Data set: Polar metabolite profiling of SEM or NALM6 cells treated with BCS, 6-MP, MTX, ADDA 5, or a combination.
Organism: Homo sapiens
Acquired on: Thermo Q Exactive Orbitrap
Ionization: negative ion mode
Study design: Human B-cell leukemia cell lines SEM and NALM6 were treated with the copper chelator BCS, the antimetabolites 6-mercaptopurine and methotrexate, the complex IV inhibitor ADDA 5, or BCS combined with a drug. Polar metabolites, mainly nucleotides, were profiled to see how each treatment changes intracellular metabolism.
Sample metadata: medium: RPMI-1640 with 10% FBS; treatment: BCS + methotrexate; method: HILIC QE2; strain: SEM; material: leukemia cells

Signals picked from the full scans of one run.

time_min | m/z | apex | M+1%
18.68 | 294.921 | 4.6e5 | -
18.68 | 228.841 | 3.7e5 | -
18.68 | 268.936 | 2.9e5 | -
18.68 | 951.193 | 2.6e5 | -
18.68 | 124.003 | 2.5e5 | -
18.68 | 122.932 | 2.0e5 | -
18.68 | 683.778 | 1.6e5 | 63
18.68 | 123.005 | 1.6e5 | -
18.68 | 527.830 | 1.6e5 | -
18.70 | 368.885 | 1.5e6 | -
18.70 | 311.939 | 1.7e5 | -
18.71 | 897.708 | 2.1e6 | -
18.71 | 970.687 | 1.2e6 | -
18.71 | 164.965 | 1.2e6 | -
18.71 | 666.282 | 9.1e5 | 11
18.71 | 190.956 | 8.4e5 | -
18.71 | 613.301 | 8.4e5 | -
18.71 | 754.086 | 6.9e5 | -
18.71 | 362.891 | 6.6e5 | -
18.71 | 732.094 | 6.4e5 | -
18.71 | 248.895 | 4.6e5 | -
18.71 | 402.884 | 4.5e5 | -
18.71 | 860.386 | 3.9e5 | -
18.71 | 225.969 | 3.7e5 | -
18.71 | 156.956 | 3.5e5 | -
18.71 | 498.819 | 3.1e5 | -
18.71 | 760.759 | 3.0e5 | -
18.71 | 944.025 | 2.8e5 | -
18.71 | 82.973 | 2.7e5 | -
18.71 | 500.816 | 2.6e5 | -
18.71 | 73.978 | 2.3e5 | -
18.71 | 294.771 | 2.2e5 | -
18.71 | 246.943 | 2.2e5 | -
18.71 | 661.450 | 2.0e5 | -
18.71 | 83.726 | 1.7e5 | -
18.71 | 100.219 | 1.5e5 | -
18.73 | 480.853 | 1.3e6 | 7
18.73 | 309.951 | 1.3e6 | -
18.73 | 376.907 | 2.1e6 | -
18.73 | 758.758 | 2.0e6 | -
